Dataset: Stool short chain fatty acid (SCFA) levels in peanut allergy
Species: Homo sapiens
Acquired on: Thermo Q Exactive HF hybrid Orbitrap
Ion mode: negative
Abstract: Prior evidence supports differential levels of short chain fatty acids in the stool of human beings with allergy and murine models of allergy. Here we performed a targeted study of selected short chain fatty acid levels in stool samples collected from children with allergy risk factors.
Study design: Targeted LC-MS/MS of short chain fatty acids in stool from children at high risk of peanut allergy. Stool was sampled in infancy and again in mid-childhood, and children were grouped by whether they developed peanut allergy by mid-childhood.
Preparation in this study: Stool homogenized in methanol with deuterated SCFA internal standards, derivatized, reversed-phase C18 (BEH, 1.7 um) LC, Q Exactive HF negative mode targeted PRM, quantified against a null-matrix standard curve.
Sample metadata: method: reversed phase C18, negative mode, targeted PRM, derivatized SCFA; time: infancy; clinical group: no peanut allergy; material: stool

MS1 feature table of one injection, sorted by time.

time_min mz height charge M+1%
9.45 196.921 9.1e3 - -
9.45 229.937 6.3e3 - -
9.45 311.852 4.3e3 - -
9.45 431.133 1.1e4 - -
9.45 205.839 1.0e4 - -
9.45 207.836 9.6e3 - -
9.45 171.831 5.1e3 - -
9.45 209.833 4.6e3 - -
9.45 283.947 4.2e3 - -
9.45 241.914 4.0e3 - -
9.46 367.907 5.8e3 - -
9.46 444.892 5.2e3 - -
9.46 284.925 3.8e3 - -
9.46 280.899 1.5e4 - -
9.46 277.184 1.1e4 - -
9.46 388.879 6.2e3 - -
9.46 214.879 5.3e3 - -
9.46 267.144 4.4e3 - -
9.47 167.836 1.3e4 - -
9.47 490.097 2.0e4 - -
9.47 300.099 1.1e4 - -
9.47 327.164 9.9e3 - -
9.47 157.871 5.8e3 - -
9.47 465.075 5.4e3 - -
9.47 428.098 5.4e3 - -
9.47 337.889 4.4e3 - -
9.47 170.833 4.2e3 - -
9.47 188.887 4.0e3 - -
9.47 171.027 3.9e3 - -
9.48 463.078 1.6e4 - -
9.48 196.946 1.3e4 - -
9.48 337.073 8.9e3 - -
9.49 250.887 8.6e3 - -
9.49 376.904 8.0e3 - -
9.49 176.817 7.9e3 - -
9.49 234.761 5.4e3 - -
9.49 222.916 4.5e3 - -
9.49 241.145 4.2e3 - -
9.49 341.180 3.7e3 - -
9.50 355.159 1.6e4 - -
9.50 330.899 1.1e4 - -
9.50 370.887 8.2e3 - -
9.50 322.905 6.2e3 - -
9.50 198.079 4.1e3 - -
9.50 201.906 1.2e4 - -
9.50 430.929 6.4e3 - -
9.50 356.941 6.1e3 - -
9.50 425.110 5.4e3 - -
9.50 229.144 5.1e3 - -
9.50 187.888 4.1e3 - -
9.53 362.941 2.1e4 - -
9.53 298.153 1.1e4 - -
9.53 339.048 2.2e4 - -
9.53 375.098 2.1e4 - -
9.53 241.815 1.6e4 - -
9.53 178.815 1.6e4 - -
9.53 333.136 1.2e4 - -
9.53 150.982 1.1e4 - -
9.54 376.014 1.5e4 - -
9.55 382.050 2.0e4 - -
9.55 450.038 1.7e4 - -
9.55 303.116 1.6e4 - -
9.55 442.004 1.6e4 - -
9.55 380.051 1.9e4 - -
9.55 349.049 1.5e4 - -
9.56 196.117 1.9e4 - -
9.56 196.947 1.8e4 - -
9.56 223.128 1.8e4 - -
9.56 400.909 1.5e4 - -
9.57 371.154 1.6e4 - -
9.57 363.988 1.9e4 - -
9.57 372.902 1.4e4 - -
9.57 359.154 1.8e4 - -
9.57 226.918 7.4e3 - -
9.58 173.118 1.2e4 - -
9.58 325.901 9.3e3 - -
9.58 422.231 7.6e3 - -
9.59 333.136 1.1e4 - -
9.59 275.906 5.8e3 - -
9.59 359.871 5.6e3 - -
9.60 469.227 1.1e4 - -
9.60 266.131 4.5e3 - -
9.60 370.066 2.0e4 - -
9.60 429.153 5.8e3 - -
9.60 214.879 5.2e3 - -
9.61 341.143 1.5e4 - -
9.61 352.964 9.1e3 - -
9.61 254.921 8.1e3 - -
9.61 157.872 7.1e3 - -
9.61 267.144 6.9e3 - -
9.61 199.936 5.2e3 - -
9.61 185.006 4.4e3 - -
9.61 462.163 4.1e3 - -
9.61 390.902 3.7e3 - -
9.61 354.962 4.3e3 - -
9.61 352.873 4.2e3 - -
9.61 249.030 3.7e3 - -
9.62 196.947 1.2e4 - -
9.62 156.894 4.8e3 - -
9.62 210.983 4.9e3 - -
9.62 227.129 7.8e3 - -
9.62 242.176 4.7e3 - -
9.62 188.887 4.1e3 - -
9.63 151.039 1.1e4 - -
9.63 309.880 5.7e3 - -
9.63 159.893 4.0e3 - -
9.63 314.851 4.1e3 - -
9.64 235.861 8.8e3 - -
9.64 174.914 7.1e3 - -
9.64 215.129 6.5e3 - -
9.64 160.915 4.2e3 - -
9.64 185.081 4.1e3 - -
9.64 323.901 3.8e3 - -
9.64 248.891 3.7e3 - -
9.64 180.923 5.6e3 - -
9.64 437.849 4.4e3 - -
9.65 241.144 1.7e4 - -
9.65 239.189 7.7e3 - -
9.65 444.892 5.7e3 - -
9.65 321.943 4.8e3 - -
9.65 157.871 6.0e3 - -
9.65 334.881 4.4e3 - -
9.65 387.115 4.0e3 - -
9.65 356.888 3.9e3 - -
9.67 171.980 8.0e3 - -
9.67 355.159 1.3e4 - -
9.67 297.243 7.1e3 - -
9.67 382.131 6.4e3 - -
9.67 174.996 5.9e3 - -
9.67 235.864 5.4e3 - -
9.67 248.080 3.7e3 - -
9.68 237.898 5.5e3 - -
9.68 438.279 5.1e3 - -
9.68 430.929 4.6e3 - -
9.68 322.893 3.9e3 - -
9.68 345.156 3.9e3 - -
9.68 390.902 4.0e3 - -
9.68 311.852 3.7e3 - -
9.69 324.859 4.5e3 - -
9.69 237.077 1.7e4 - -
9.69 225.916 5.7e3 - -
9.69 325.080 4.8e3 - -
9.69 369.861 4.0e3 - -
9.69 345.865 3.9e3 - -
9.69 320.871 3.8e3 - -
9.70 437.276 1.9e4 - -
9.70 357.109 5.2e3 - -
9.70 160.892 4.9e3 - -
9.70 379.922 3.8e3 - -
9.70 329.234 1.7e4 1 24
9.70 337.889 4.6e3 - -
9.70 489.871 4.2e3 - -
9.71 432.085 8.9e3 - -
9.71 222.983 5.4e3 - -
9.71 198.966 4.0e3 - -
9.71 323.901 3.9e3 - -
9.71 423.093 8.2e3 - -
9.71 397.826 5.2e3 - -
9.71 248.080 3.9e3 - -
9.72 318.093 2.2e4 - -
9.72 235.990 8.3e3 - -
9.72 241.914 4.6e3 - -
9.72 440.133 1.1e4 - -
9.72 297.244 7.9e3 - -
9.72 207.984 3.7e3 - -
9.73 157.872 5.9e3 - -
9.73 343.122 5.1e3 - -
9.73 204.936 3.9e3 - -
9.73 249.030 3.8e3 - -
9.73 315.074 1.6e4 - -
9.73 367.137 7.0e3 - -
9.73 429.067 5.9e3 - -
9.74 343.159 1.9e4 1 22
9.74 299.160 1.4e4 - -
9.74 171.831 5.4e3 - -
9.74 294.986 4.0e3 - -
9.74 471.243 1.0e4 - -
9.74 297.062 8.0e3 - -
9.74 498.290 6.6e3 - -
9.74 464.302 6.1e3 - -
9.74 460.087 5.2e3 - -
9.74 166.014 3.8e3 - -
9.75 300.152 1.2e4 - -
9.75 268.869 3.9e3 - -
9.75 311.852 4.0e3 - -
9.75 218.934 3.8e3 - -
9.76 181.086 4.9e3 - -
9.76 437.071 4.8e3 - -
9.76 365.889 4.6e3 - -
9.76 307.875 4.2e3 - -
9.76 299.160 1.6e4 - -
9.76 171.831 5.9e3 - -
9.76 325.288 4.9e3 - -
9.76 462.163 4.4e3 - -
9.76 387.115 4.3e3 - -
9.77 297.243 8.5e3 - -
9.77 235.990 8.2e3 - -
9.77 431.229 4.4e3 - -
9.77 433.837 3.7e3 - -
9.77 240.911 4.7e3 - -
